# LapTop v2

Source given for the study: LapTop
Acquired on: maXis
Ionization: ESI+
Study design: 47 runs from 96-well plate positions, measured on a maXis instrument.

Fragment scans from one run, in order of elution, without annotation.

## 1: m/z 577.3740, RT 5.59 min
275.124 = 100%, 361.193 = 53%, 575.327 = 45%, 249.107 = 41%, 261.115 = 40%, 511.297 = 38%, 240.163 = 37%, 193.121 = 36%, 233.140 = 36%, 221.115 = 36%, 435.267 = 36%, 387.202 = 33%, 574.403 = 33%, 405.226 = 32%

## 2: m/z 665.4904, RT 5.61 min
663.388 = 100%, 663.403 = 97%, 199.108 = 83%, 184.072 = 80%, 179.106 = 75%, 549.372 = 70%, 337.097 = 66%, 663.421 = 62%, 513.336 = 60%, 264.148 = 58%, 561.323 = 58%, 579.347 = 55%, 481.278 = 53%, 218.842 = 52%

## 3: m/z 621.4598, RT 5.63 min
619.370 = 100%, 171.106 = 75%, 342.221 = 67%, 133.099 = 63%, 293.205 = 62%, 619.412 = 61%, 203.067 = 59%, 203.115 = 58%, 563.370 = 55%, 346.158 = 52%, 155.102 = 51%, 403.150 = 51%, 119.087 = 50%, 199.942 = 50%

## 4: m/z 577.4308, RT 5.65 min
575.316 = 100%, 275.121 = 54%, 293.203 = 52%, 575.388 = 34%, 361.196 = 31%, 177.081 = 30%, 277.175 = 27%, 209.111 = 26%, 307.191 = 26%, 249.148 = 26%, 261.144 = 26%, 291.192 = 25%, 335.226 = 25%, 265.143 = 24%

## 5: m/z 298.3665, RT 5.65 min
186.220 = 100%, 158.188 = 94%, 184.203 = 42%, 109.103 = 36%, 110.988 = 34%, 134.078 = 34%, 279.234 = 33%, 285.154 = 32%, 95.963 = 32%, 97.064 = 31%, 162.187 = 29%, 237.989 = 29%, 187.225 = 28%, 188.230 = 28%

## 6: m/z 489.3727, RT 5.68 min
487.335 = 100%, 431.273 = 31%, 451.242 = 25%, 151.111 = 24%, 458.230 = 23%, 173.954 = 21%, 371.210 = 21%, 147.015 = 21%, 135.084 = 21%, 175.123 = 20%, 329.202 = 20%, 225.124 = 20%, 241.165 = 19%, 355.008 = 19%

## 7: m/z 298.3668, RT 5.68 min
186.220 = 100%, 139.051 = 27%, 143.042 = 27%, 187.229 = 27%, 158.187 = 26%, 247.791 = 26%, 134.057 = 24%, 143.090 = 23%, 158.093 = 23%, 117.067 = 22%, 198.077 = 21%, 95.086 = 20%, 184.060 = 20%, 123.046 = 19%

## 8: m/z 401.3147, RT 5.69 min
283.261 = 100%, 284.264 = 21%, 287.216 = 12%, 203.089 = 12%, 135.116 = 12%, 371.742 = 12%, 141.087 = 11%, 155.072 = 11%, 297.106 = 11%, 386.263 = 11%, 91.073 = 11%, 123.081 = 11%, 111.041 = 11%, 297.298 = 10%

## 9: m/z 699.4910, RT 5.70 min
697.436 = 100%, 511.340 = 74%, 395.233 = 70%, 681.445 = 68%, 181.088 = 62%, 512.359 = 60%, 331.190 = 55%, 425.952 = 50%, 493.347 = 50%, 99.870 = 49%, 670.690 = 49%, 213.051 = 47%, 313.239 = 46%, 365.225 = 46%

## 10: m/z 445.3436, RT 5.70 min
177.073 = 100%, 233.130 = 100%, 245.203 = 98%, 202.144 = 97%, 191.139 = 95%, 427.237 = 95%, 331.230 = 92%, 179.183 = 90%, 249.114 = 90%, 261.120 = 88%, 443.215 = 88%, 163.109 = 85%, 273.173 = 85%, 63.048 = 83%

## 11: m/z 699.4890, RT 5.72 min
365.137 = 100%, 681.429 = 71%, 697.425 = 66%, 683.468 = 62%, 355.152 = 61%, 511.342 = 59%, 357.204 = 58%, 187.115 = 47%, 356.153 = 47%, 175.103 = 44%, 227.119 = 42%, 267.179 = 42%, 233.145 = 41%, 613.354 = 40%

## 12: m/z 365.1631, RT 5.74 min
105.033 = 100%, 214.129 = 70%, 170.208 = 69%, 202.235 = 64%, 120.909 = 63%, 160.991 = 63%, 224.772 = 62%, 268.269 = 62%, 180.108 = 59%, 157.094 = 55%, 220.213 = 54%, 60.945 = 53%, 95.080 = 52%, 167.081 = 51%

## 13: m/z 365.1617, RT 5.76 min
133.039 = 100%, 112.994 = 98%, 127.055 = 95%, 163.044 = 95%, 325.788 = 91%, 131.001 = 89%, 246.019 = 88%, 105.033 = 86%, 250.194 = 86%, 137.055 = 84%, 116.060 = 82%, 233.106 = 81%, 134.092 = 79%, 93.065 = 77%

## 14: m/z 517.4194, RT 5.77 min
515.366 = 100%, 355.202 = 44%, 125.092 = 39%, 515.294 = 39%, 515.439 = 31%, 373.197 = 30%, 191.099 = 29%, 205.119 = 27%, 277.188 = 25%, 120.097 = 25%, 161.134 = 25%, 221.034 = 25%, 159.104 = 24%, 165.092 = 24%

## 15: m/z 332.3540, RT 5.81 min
240.268 = 100%, 91.056 = 18%, 241.272 = 17%, 92.068 = 4%, 55.951 = 3%, 157.004 = 2%, 159.114 = 2%, 281.198 = 2%, 67.917 = 2%, 91.095 = 2%, 137.007 = 2%, 152.819 = 2%, 166.996 = 2%, 141.150 = 2%

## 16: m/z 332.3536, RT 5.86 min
240.269 = 100%, 91.054 = 13%, 241.271 = 11%, 105.033 = 10%, 282.969 = 6%, 54.925 = 5%, 159.112 = 5%, 276.080 = 5%, 92.057 = 4%, 119.084 = 4%, 133.083 = 4%, 195.138 = 4%, 94.065 = 4%, 81.970 = 4%

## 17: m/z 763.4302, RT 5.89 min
421.233 = 100%, 321.142 = 30%, 422.237 = 24%, 365.135 = 21%, 146.980 = 18%, 423.268 = 10%, 221.056 = 10%, 423.241 = 10%, 761.487 = 8%, 761.441 = 8%, 366.138 = 6%, 322.145 = 6%, 203.044 = 6%, 424.278 = 6%

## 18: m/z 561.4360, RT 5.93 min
345.199 = 100%, 335.231 = 68%, 559.325 = 66%, 363.205 = 64%, 365.141 = 61%, 559.358 = 54%, 335.206 = 49%, 503.314 = 44%, 403.258 = 44%, 559.340 = 40%, 347.223 = 39%, 123.116 = 35%, 216.159 = 35%, 231.115 = 35%

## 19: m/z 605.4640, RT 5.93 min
365.137 = 100%, 267.157 = 41%, 603.393 = 16%, 366.135 = 15%, 261.112 = 12%, 321.253 = 11%, 243.137 = 11%, 163.075 = 10%, 265.137 = 9%, 420.279 = 9%, 233.079 = 9%, 125.101 = 9%, 294.183 = 9%, 147.119 = 8%

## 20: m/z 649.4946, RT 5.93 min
365.136 = 100%, 366.138 = 34%, 647.389 = 11%, 305.203 = 10%, 184.074 = 9%, 647.426 = 9%, 333.210 = 8%, 307.159 = 7%, 171.115 = 7%, 309.171 = 6%, 107.086 = 6%, 79.918 = 6%, 391.707 = 6%, 181.059 = 6%

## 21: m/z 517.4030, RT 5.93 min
515.368 = 100%, 245.139 = 58%, 171.097 = 45%, 515.324 = 42%, 227.127 = 38%, 311.257 = 35%, 119.085 = 31%, 125.101 = 30%, 283.263 = 29%, 191.103 = 27%, 105.069 = 27%, 365.141 = 27%, 178.099 = 20%, 240.098 = 20%

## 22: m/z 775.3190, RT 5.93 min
365.136 = 100%, 771.495 = 34%, 772.476 = 30%, 366.140 = 25%, 773.479 = 18%, 184.073 = 18%, 435.272 = 17%, 163.110 = 16%, 434.260 = 16%, 131.085 = 16%, 707.431 = 16%, 335.188 = 15%, 322.216 = 14%, 256.181 = 14%

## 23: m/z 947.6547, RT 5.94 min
121.104 = 100%, 461.276 = 80%, 343.219 = 73%, 919.374 = 71%, 871.508 = 69%, 595.350 = 67%, 167.109 = 65%, 368.197 = 63%, 463.280 = 61%, 223.135 = 59%, 127.093 = 57%, 441.211 = 57%, 453.225 = 56%, 163.092 = 55%

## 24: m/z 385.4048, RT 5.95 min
324.325 = 100%, 325.328 = 23%, 326.331 = 8%, 297.286 = 6%, 127.091 = 4%, 134.099 = 4%, 236.072 = 4%, 312.260 = 4%, 128.073 = 4%, 169.105 = 4%, 264.123 = 4%, 271.168 = 4%, 284.157 = 4%, 226.911 = 3%

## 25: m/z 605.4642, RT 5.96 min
365.136 = 100%, 261.108 = 48%, 366.139 = 39%, 305.208 = 37%, 307.226 = 34%, 267.151 = 31%, 602.378 = 31%, 603.383 = 30%, 463.276 = 26%, 345.239 = 24%, 133.097 = 21%, 135.121 = 21%, 335.151 = 21%, 125.066 = 20%

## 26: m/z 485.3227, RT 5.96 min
483.309 = 100%, 313.273 = 83%, 483.275 = 66%, 327.255 = 61%, 483.354 = 61%, 163.115 = 59%, 427.263 = 53%, 469.324 = 53%, 367.189 = 45%, 453.378 = 44%, 329.218 = 42%, 327.215 = 41%, 443.214 = 40%, 234.109 = 39%

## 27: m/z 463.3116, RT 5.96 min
461.288 = 100%, 333.204 = 37%, 149.059 = 34%, 460.333 = 34%, 261.108 = 29%, 365.133 = 28%, 443.274 = 28%, 339.251 = 25%, 175.118 = 25%, 253.135 = 24%, 181.107 = 23%, 245.054 = 23%, 188.099 = 22%, 275.167 = 22%

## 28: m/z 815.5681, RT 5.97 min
729.399 = 100%, 189.165 = 56%, 403.240 = 55%, 419.241 = 53%, 551.310 = 52%, 287.199 = 52%, 195.102 = 50%, 271.152 = 50%, 730.409 = 49%, 813.561 = 49%, 415.275 = 47%, 813.513 = 47%, 629.364 = 46%, 274.137 = 45%

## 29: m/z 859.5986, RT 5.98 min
515.372 = 100%, 403.285 = 98%, 287.153 = 84%, 857.546 = 83%, 155.069 = 74%, 365.138 = 72%, 612.307 = 72%, 385.236 = 72%, 375.215 = 70%, 547.372 = 70%, 261.106 = 68%, 382.268 = 67%, 353.151 = 66%, 411.197 = 66%

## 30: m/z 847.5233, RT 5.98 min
591.229 = 100%, 685.420 = 57%, 429.177 = 51%, 659.364 = 50%, 365.134 = 50%, 347.098 = 47%, 429.226 = 44%, 171.098 = 43%, 365.103 = 38%, 501.319 = 35%, 844.542 = 34%, 227.126 = 32%, 338.183 = 31%, 193.082 = 30%

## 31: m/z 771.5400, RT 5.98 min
685.365 = 100%, 769.480 = 92%, 199.096 = 77%, 403.292 = 69%, 507.284 = 66%, 487.228 = 63%, 125.094 = 56%, 186.085 = 55%, 184.073 = 53%, 259.111 = 51%, 531.324 = 51%, 419.249 = 49%, 243.118 = 49%, 687.391 = 48%

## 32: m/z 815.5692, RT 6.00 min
729.405 = 100%, 812.524 = 84%, 157.084 = 83%, 730.395 = 75%, 184.072 = 71%, 347.217 = 71%, 463.263 = 71%, 193.118 = 69%, 155.068 = 68%, 331.169 = 62%, 351.236 = 62%, 552.302 = 59%, 171.065 = 56%, 121.099 = 56%

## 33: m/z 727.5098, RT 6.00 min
641.348 = 100%, 725.432 = 54%, 287.152 = 46%, 227.127 = 42%, 387.255 = 41%, 642.357 = 40%, 365.136 = 39%, 171.066 = 37%, 199.092 = 36%, 375.203 = 35%, 155.068 = 34%, 391.197 = 32%, 463.265 = 31%, 184.076 = 28%

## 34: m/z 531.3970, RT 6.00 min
529.351 = 100%, 415.283 = 86%, 416.288 = 38%, 473.321 = 28%, 513.349 = 26%, 457.292 = 23%, 344.255 = 21%, 245.135 = 21%, 249.148 = 20%, 361.233 = 19%, 347.201 = 17%, 211.112 = 16%, 277.189 = 16%, 321.227 = 16%

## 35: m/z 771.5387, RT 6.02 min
685.374 = 100%, 243.122 = 67%, 199.095 = 57%, 419.226 = 51%, 111.039 = 46%, 769.455 = 46%, 200.099 = 44%, 403.283 = 43%, 271.148 = 42%, 429.271 = 42%, 163.113 = 38%, 686.377 = 38%, 184.085 = 34%, 479.241 = 33%

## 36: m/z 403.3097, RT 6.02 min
385.277 = 100%, 222.978 = 46%, 158.103 = 42%, 146.124 = 42%, 235.132 = 42%, 168.139 = 41%, 177.171 = 41%, 285.130 = 41%, 101.062 = 39%, 227.062 = 39%, 257.057 = 38%, 135.084 = 37%, 219.169 = 37%, 233.158 = 37%

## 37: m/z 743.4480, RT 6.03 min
483.369 = 100%, 484.371 = 35%, 171.102 = 20%, 125.097 = 15%, 313.273 = 14%, 403.283 = 11%, 135.080 = 8%, 227.131 = 8%, 741.457 = 7%, 383.198 = 6%, 97.103 = 6%, 184.073 = 6%, 107.084 = 5%, 433.223 = 5%

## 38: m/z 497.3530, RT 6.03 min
483.300 = 100%, 311.256 = 94%, 237.180 = 84%, 495.424 = 82%, 455.302 = 74%, 329.204 = 68%, 121.101 = 65%, 287.199 = 64%, 495.337 = 64%, 137.142 = 63%, 317.203 = 63%, 435.294 = 63%, 441.368 = 62%, 109.028 = 61%

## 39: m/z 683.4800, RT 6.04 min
597.325 = 100%, 155.068 = 43%, 331.172 = 39%, 243.121 = 36%, 199.091 = 34%, 127.036 = 33%, 403.283 = 31%, 259.116 = 29%, 681.417 = 27%, 598.330 = 25%, 171.064 = 24%, 435.218 = 24%, 156.073 = 23%, 419.229 = 23%

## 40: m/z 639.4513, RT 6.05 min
365.136 = 100%, 553.299 = 78%, 184.074 = 66%, 287.147 = 29%, 554.307 = 26%, 171.064 = 25%, 215.090 = 24%, 271.153 = 18%, 301.141 = 17%, 227.129 = 15%, 375.197 = 14%, 125.015 = 13%, 141.053 = 12%, 186.086 = 12%

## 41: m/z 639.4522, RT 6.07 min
184.073 = 100%, 365.135 = 41%, 553.298 = 29%, 155.070 = 13%, 391.191 = 12%, 124.999 = 11%, 215.089 = 10%, 287.145 = 10%, 171.064 = 9%, 200.100 = 8%, 359.214 = 8%, 607.886 = 8%, 375.201 = 7%, 111.040 = 7%

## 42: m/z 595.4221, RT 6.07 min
319.224 = 100%, 301.142 = 79%, 509.273 = 79%, 510.277 = 55%, 317.210 = 45%, 171.062 = 37%, 243.120 = 34%, 199.097 = 27%, 320.226 = 25%, 112.050 = 20%, 111.039 = 20%, 347.163 = 20%, 155.067 = 18%, 215.094 = 18%

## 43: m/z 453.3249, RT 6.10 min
154.943 = 100%, 438.767 = 98%, 229.200 = 89%, 203.186 = 85%, 282.120 = 85%, 389.308 = 83%, 146.095 = 82%, 451.234 = 82%, 95.047 = 80%, 195.101 = 80%, 131.087 = 79%, 168.098 = 79%, 403.715 = 79%, 450.291 = 79%

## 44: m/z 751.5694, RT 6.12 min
749.443 = 100%, 631.436 = 77%, 749.495 = 75%, 125.097 = 46%, 439.231 = 42%, 632.460 = 42%, 563.374 = 40%, 283.106 = 39%, 423.224 = 38%, 191.102 = 37%, 209.151 = 37%, 747.498 = 35%, 748.432 = 34%, 116.086 = 33%

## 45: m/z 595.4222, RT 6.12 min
319.219 = 100%, 301.136 = 92%, 509.271 = 92%, 563.850 = 76%, 121.062 = 64%, 593.345 = 58%, 563.362 = 57%, 279.230 = 54%, 592.890 = 54%, 183.139 = 52%, 517.365 = 51%, 592.370 = 50%, 251.230 = 48%, 563.860 = 47%

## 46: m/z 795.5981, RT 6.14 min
676.466 = 100%, 201.164 = 92%, 793.453 = 87%, 675.468 = 85%, 347.179 = 80%, 791.457 = 78%, 413.248 = 74%, 121.101 = 67%, 607.385 = 66%, 237.088 = 65%, 209.093 = 64%, 403.263 = 64%, 793.529 = 64%, 295.221 = 62%

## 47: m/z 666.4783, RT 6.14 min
663.465 = 100%, 184.074 = 69%, 664.468 = 57%, 124.999 = 8%, 663.328 = 8%, 185.077 = 7%, 664.332 = 5%, 664.394 = 5%, 543.376 = 4%, 341.202 = 3%, 367.248 = 3%, 98.985 = 3%, 186.081 = 3%, 160.082 = 2%

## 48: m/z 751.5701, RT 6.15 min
631.438 = 100%, 749.446 = 100%, 335.226 = 98%, 395.206 = 89%, 165.088 = 84%, 184.075 = 84%, 211.114 = 81%, 111.043 = 71%, 623.361 = 71%, 230.203 = 66%, 117.070 = 64%, 353.171 = 64%, 747.416 = 63%, 193.087 = 61%

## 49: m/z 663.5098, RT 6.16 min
184.074 = 100%, 661.446 = 26%, 365.136 = 18%, 124.998 = 8%, 235.135 = 7%, 335.195 = 7%, 503.325 = 5%, 519.344 = 5%, 435.266 = 5%, 119.088 = 5%, 661.363 = 5%, 644.395 = 5%, 135.109 = 5%, 168.851 = 5%

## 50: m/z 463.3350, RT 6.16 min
171.064 = 100%, 461.293 = 92%, 337.164 = 70%, 368.281 = 61%, 111.042 = 55%, 338.162 = 46%, 199.096 = 46%, 121.105 = 44%, 117.093 = 43%, 237.152 = 42%, 351.228 = 41%, 145.937 = 39%, 171.120 = 39%, 167.050 = 38%

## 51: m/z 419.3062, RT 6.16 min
171.068 = 100%, 333.184 = 67%, 217.093 = 60%, 91.056 = 57%, 211.142 = 55%, 334.177 = 55%, 345.167 = 55%, 224.116 = 54%, 387.263 = 54%, 164.112 = 51%, 87.094 = 50%, 386.068 = 50%, 152.156 = 49%, 186.149 = 49%

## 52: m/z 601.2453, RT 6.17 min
233.079 = 100%, 381.093 = 84%, 479.166 = 65%, 599.429 = 33%, 382.101 = 28%, 335.180 = 20%, 421.126 = 16%, 480.166 = 16%, 599.355 = 15%, 105.031 = 13%, 331.140 = 12%, 163.074 = 12%, 319.230 = 11%, 262.123 = 11%

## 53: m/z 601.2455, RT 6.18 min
233.079 = 100%, 479.168 = 84%, 381.095 = 70%, 382.100 = 28%, 234.083 = 25%, 599.416 = 23%, 105.034 = 18%, 149.059 = 17%, 421.129 = 16%, 319.221 = 13%, 427.279 = 12%, 512.372 = 11%, 598.361 = 11%, 431.268 = 11%

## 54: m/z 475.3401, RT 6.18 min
473.344 = 100%, 472.349 = 19%, 343.219 = 11%, 472.279 = 9%, 457.328 = 8%, 236.189 = 8%, 231.176 = 7%, 321.153 = 7%, 119.083 = 7%, 211.148 = 7%, 364.163 = 7%, 373.217 = 7%, 289.164 = 7%, 404.915 = 7%

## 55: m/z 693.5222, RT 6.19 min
184.074 = 100%, 690.456 = 14%, 161.092 = 12%, 401.226 = 12%, 691.438 = 12%, 415.235 = 12%, 561.324 = 12%, 105.072 = 11%, 218.076 = 10%, 233.147 = 9%, 124.997 = 9%, 165.132 = 8%, 379.206 = 8%, 674.431 = 8%

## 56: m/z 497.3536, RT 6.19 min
337.281 = 100%, 495.329 = 99%, 479.363 = 91%, 263.160 = 62%, 479.316 = 61%, 109.102 = 61%, 456.356 = 58%, 423.281 = 55%, 217.144 = 54%, 319.226 = 54%, 159.119 = 49%, 313.182 = 49%, 330.215 = 49%, 175.151 = 46%

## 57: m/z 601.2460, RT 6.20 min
381.095 = 100%, 233.080 = 73%, 479.169 = 31%, 382.095 = 24%, 234.081 = 22%, 480.168 = 19%, 599.420 = 15%, 319.226 = 13%, 171.107 = 12%, 261.108 = 12%, 262.107 = 11%, 333.174 = 10%, 255.806 = 9%, 132.087 = 8%

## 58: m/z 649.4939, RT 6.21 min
647.424 = 100%, 307.186 = 72%, 317.169 = 70%, 184.071 = 65%, 119.086 = 57%, 351.159 = 56%, 333.170 = 55%, 111.081 = 49%, 646.366 = 46%, 240.175 = 45%, 246.247 = 45%, 453.289 = 45%, 646.433 = 44%, 175.118 = 43%

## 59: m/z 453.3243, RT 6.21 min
451.308 = 100%, 451.275 = 60%, 450.787 = 43%, 401.309 = 36%, 447.983 = 32%, 322.238 = 31%, 450.278 = 31%, 137.130 = 31%, 139.077 = 29%, 177.115 = 29%, 301.721 = 28%, 413.281 = 27%, 105.069 = 27%, 175.112 = 26%

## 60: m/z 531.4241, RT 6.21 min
529.360 = 100%, 415.280 = 42%, 473.324 = 27%, 261.107 = 26%, 262.152 = 24%, 347.220 = 21%, 419.278 = 21%, 389.261 = 19%, 413.262 = 19%, 433.254 = 17%, 234.155 = 16%, 363.223 = 16%, 177.121 = 15%, 528.351 = 15%

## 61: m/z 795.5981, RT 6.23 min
793.477 = 100%, 465.322 = 94%, 287.151 = 79%, 791.489 = 79%, 491.285 = 76%, 523.282 = 75%, 257.157 = 73%, 375.201 = 71%, 184.072 = 70%, 146.069 = 67%, 429.240 = 64%, 125.101 = 63%, 556.298 = 62%, 474.323 = 61%

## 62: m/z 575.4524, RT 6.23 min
573.401 = 100%, 335.176 = 43%, 541.844 = 35%, 261.140 = 34%, 541.354 = 32%, 572.410 = 31%, 287.159 = 28%, 166.121 = 27%, 280.862 = 27%, 303.236 = 26%, 152.080 = 26%, 547.209 = 26%, 573.313 = 26%, 365.265 = 26%

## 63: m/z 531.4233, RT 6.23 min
529.349 = 100%, 497.815 = 37%, 261.107 = 32%, 457.297 = 30%, 415.284 = 27%, 119.086 = 25%, 416.284 = 25%, 345.246 = 24%, 361.234 = 22%, 333.188 = 22%, 413.271 = 20%, 458.307 = 17%, 117.070 = 16%, 158.078 = 16%

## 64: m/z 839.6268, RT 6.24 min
163.115 = 100%, 193.118 = 87%, 395.245 = 79%, 440.335 = 79%, 586.340 = 78%, 105.071 = 75%, 184.076 = 72%, 641.330 = 71%, 365.130 = 67%, 111.049 = 66%, 173.100 = 66%, 405.268 = 64%, 247.124 = 63%, 837.483 = 63%

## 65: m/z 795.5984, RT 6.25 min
107.088 = 100%, 793.577 = 79%, 793.469 = 77%, 613.336 = 76%, 177.128 = 66%, 793.329 = 66%, 793.520 = 66%, 259.112 = 59%, 125.096 = 57%, 475.822 = 57%, 669.923 = 56%, 341.137 = 55%, 136.075 = 54%, 391.170 = 54%

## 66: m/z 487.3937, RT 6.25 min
485.325 = 100%, 121.101 = 63%, 121.031 = 43%, 485.281 = 41%, 144.085 = 38%, 262.261 = 38%, 403.275 = 36%, 103.055 = 35%, 133.101 = 35%, 301.955 = 35%, 90.024 = 34%, 329.232 = 34%, 143.101 = 34%, 171.112 = 34%

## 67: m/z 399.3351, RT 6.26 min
397.289 = 100%, 311.295 = 85%, 107.081 = 57%, 52.041 = 43%, 147.114 = 39%, 201.165 = 39%, 157.009 = 38%, 175.154 = 38%, 145.101 = 36%, 159.112 = 36%, 154.162 = 36%, 193.145 = 36%, 275.155 = 35%, 285.177 = 35%

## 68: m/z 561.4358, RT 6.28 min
559.325 = 100%, 559.367 = 94%, 547.361 = 77%, 558.418 = 71%, 351.216 = 62%, 174.122 = 60%, 535.323 = 59%, 401.236 = 58%, 245.228 = 55%, 250.185 = 55%, 355.215 = 55%, 197.139 = 54%, 321.203 = 54%, 86.953 = 52%

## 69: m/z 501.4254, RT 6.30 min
499.311 = 100%, 499.373 = 91%, 133.099 = 74%, 94.073 = 73%, 262.190 = 60%, 261.135 = 57%, 63.928 = 53%, 201.164 = 49%, 485.304 = 49%, 109.101 = 48%, 121.102 = 48%, 118.148 = 46%, 119.083 = 46%, 293.154 = 45%

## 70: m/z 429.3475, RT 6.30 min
324.329 = 100%, 311.294 = 98%, 281.041 = 80%, 375.317 = 79%, 395.364 = 74%, 341.967 = 72%, 299.050 = 70%, 277.155 = 69%, 213.051 = 68%, 302.201 = 68%, 233.109 = 67%, 323.212 = 67%, 215.108 = 65%, 299.941 = 65%

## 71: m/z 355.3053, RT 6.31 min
353.277 = 100%, 136.911 = 95%, 253.141 = 91%, 97.107 = 84%, 218.152 = 78%, 237.170 = 75%, 222.826 = 71%, 254.167 = 71%, 151.113 = 67%, 231.160 = 67%, 182.125 = 65%, 91.055 = 64%, 64.959 = 60%, 155.116 = 60%

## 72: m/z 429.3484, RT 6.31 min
133.100 = 100%, 107.085 = 83%, 112.076 = 66%, 265.158 = 63%, 369.843 = 60%, 322.245 = 59%, 115.896 = 57%, 171.034 = 57%, 370.352 = 57%, 109.101 = 56%, 185.076 = 56%, 89.892 = 55%, 132.000 = 55%, 328.079 = 55%

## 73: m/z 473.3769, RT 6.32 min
471.342 = 100%, 105.069 = 54%, 327.244 = 46%, 225.082 = 35%, 95.093 = 28%, 119.057 = 28%, 139.981 = 28%, 149.156 = 28%, 191.144 = 28%, 97.105 = 27%, 207.174 = 27%, 425.289 = 27%, 319.225 = 26%, 440.847 = 26%

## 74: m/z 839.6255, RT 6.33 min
837.535 = 100%, 355.279 = 71%, 836.518 = 64%, 366.185 = 51%, 165.129 = 46%, 184.072 = 46%, 511.334 = 45%, 514.273 = 42%, 836.961 = 40%, 441.230 = 39%, 171.143 = 39%, 207.102 = 37%, 367.327 = 37%, 387.151 = 35%

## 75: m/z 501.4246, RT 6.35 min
499.376 = 100%, 499.303 = 37%, 233.118 = 35%, 485.330 = 24%, 361.219 = 23%, 378.304 = 21%, 208.131 = 19%, 270.060 = 19%, 105.071 = 18%, 273.226 = 18%, 69.080 = 18%, 146.105 = 18%, 215.149 = 18%, 369.293 = 18%

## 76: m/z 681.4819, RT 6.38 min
678.483 = 100%, 184.073 = 83%, 679.445 = 54%, 679.468 = 36%, 677.474 = 36%, 325.198 = 24%, 253.160 = 18%, 376.238 = 17%, 167.104 = 14%, 525.321 = 13%, 193.123 = 13%, 207.173 = 13%, 507.351 = 13%, 634.298 = 12%

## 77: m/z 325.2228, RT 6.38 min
269.140 = 100%, 145.099 = 45%, 98.974 = 43%, 117.022 = 39%, 119.094 = 38%, 133.083 = 36%, 177.160 = 36%, 261.794 = 35%, 306.311 = 35%, 148.053 = 30%, 213.077 = 29%, 269.135 = 28%, 109.059 = 27%, 323.184 = 25%

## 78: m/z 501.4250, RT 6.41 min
499.373 = 100%, 233.117 = 31%, 142.938 = 30%, 499.313 = 29%, 205.135 = 28%, 307.210 = 26%, 140.073 = 24%, 153.097 = 23%, 162.123 = 22%, 433.198 = 22%, 108.970 = 22%, 373.208 = 22%, 218.014 = 21%, 379.166 = 21%

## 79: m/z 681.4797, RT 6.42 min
678.482 = 100%, 677.481 = 82%, 679.454 = 49%, 351.246 = 47%, 184.072 = 31%, 147.117 = 26%, 494.326 = 24%, 493.327 = 21%, 385.182 = 19%, 184.095 = 19%, 678.398 = 19%, 153.013 = 19%, 215.093 = 18%, 385.225 = 18%

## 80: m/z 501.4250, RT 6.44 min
499.371 = 100%, 499.302 = 29%, 187.108 = 24%, 293.164 = 24%, 246.079 = 23%, 144.100 = 23%, 184.079 = 22%, 146.119 = 22%, 139.010 = 22%, 153.092 = 22%, 296.240 = 22%, 169.076 = 21%, 368.254 = 21%, 485.344 = 21%

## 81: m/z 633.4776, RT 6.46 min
631.407 = 100%, 143.087 = 57%, 317.169 = 52%, 333.168 = 51%, 345.267 = 47%, 335.189 = 45%, 355.285 = 41%, 577.418 = 39%, 135.082 = 38%, 452.878 = 36%, 459.350 = 35%, 630.453 = 35%, 404.251 = 35%, 445.364 = 35%

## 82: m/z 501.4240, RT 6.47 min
499.372 = 100%, 499.290 = 19%, 151.079 = 19%, 403.276 = 11%, 95.086 = 10%, 145.095 = 10%, 213.092 = 10%, 230.179 = 10%, 347.231 = 9%, 129.074 = 9%, 156.067 = 9%, 187.048 = 9%, 233.121 = 9%, 325.975 = 9%

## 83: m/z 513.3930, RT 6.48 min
119.086 = 100%, 399.285 = 94%, 511.333 = 92%, 105.070 = 87%, 121.097 = 69%, 395.252 = 69%, 191.189 = 59%, 415.281 = 57%, 397.264 = 53%, 441.294 = 53%, 185.131 = 52%, 198.060 = 48%, 217.192 = 48%, 439.281 = 46%

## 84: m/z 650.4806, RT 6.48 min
184.073 = 100%, 647.411 = 19%, 353.180 = 17%, 365.140 = 15%, 647.444 = 13%, 647.430 = 10%, 125.001 = 10%, 185.077 = 9%, 181.028 = 9%, 629.450 = 9%, 371.260 = 8%, 355.285 = 8%, 648.126 = 7%, 182.956 = 7%

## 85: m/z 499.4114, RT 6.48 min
497.363 = 100%, 107.085 = 77%, 319.132 = 56%, 233.118 = 50%, 192.767 = 48%, 405.347 = 47%, 239.160 = 43%, 319.164 = 42%, 322.209 = 40%, 269.139 = 40%, 269.247 = 39%, 335.358 = 39%, 324.168 = 38%, 424.378 = 38%

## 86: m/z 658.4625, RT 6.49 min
655.450 = 100%, 483.364 = 99%, 656.432 = 70%, 387.232 = 69%, 311.253 = 69%, 656.308 = 65%, 267.166 = 64%, 319.226 = 57%, 365.131 = 55%, 473.363 = 53%, 167.106 = 51%, 599.246 = 51%, 641.417 = 51%, 175.113 = 45%

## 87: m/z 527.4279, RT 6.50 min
297.185 = 100%, 319.200 = 91%, 525.320 = 86%, 483.348 = 78%, 135.114 = 72%, 524.347 = 66%, 205.122 = 65%, 281.225 = 65%, 107.087 = 62%, 117.080 = 62%, 116.028 = 56%, 303.364 = 56%, 431.247 = 56%, 177.087 = 55%

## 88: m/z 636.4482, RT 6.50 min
633.324 = 100%, 633.437 = 55%, 634.435 = 30%, 634.330 = 27%, 339.247 = 20%, 321.242 = 19%, 337.112 = 16%, 597.429 = 14%, 319.226 = 14%, 317.173 = 13%, 451.319 = 13%, 549.378 = 12%, 151.107 = 11%, 603.642 = 11%

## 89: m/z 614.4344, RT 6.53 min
611.391 = 100%, 612.390 = 89%, 317.176 = 54%, 423.329 = 45%, 317.205 = 40%, 371.177 = 39%, 417.264 = 38%, 267.992 = 37%, 293.212 = 37%, 171.101 = 36%, 595.423 = 36%, 367.308 = 35%, 261.113 = 33%, 175.152 = 32%

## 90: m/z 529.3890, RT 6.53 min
527.340 = 100%, 527.383 = 88%, 387.247 = 68%, 171.116 = 56%, 189.161 = 56%, 413.269 = 56%, 119.084 = 55%, 163.113 = 47%, 225.167 = 47%, 145.100 = 44%, 219.140 = 43%, 121.103 = 42%, 511.333 = 42%, 190.166 = 42%

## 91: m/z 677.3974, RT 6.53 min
675.460 = 100%, 184.073 = 81%, 557.406 = 61%, 388.243 = 47%, 558.404 = 42%, 365.133 = 35%, 389.251 = 27%, 133.102 = 25%, 379.244 = 24%, 159.114 = 23%, 674.470 = 23%, 107.086 = 23%, 409.219 = 22%, 513.364 = 21%
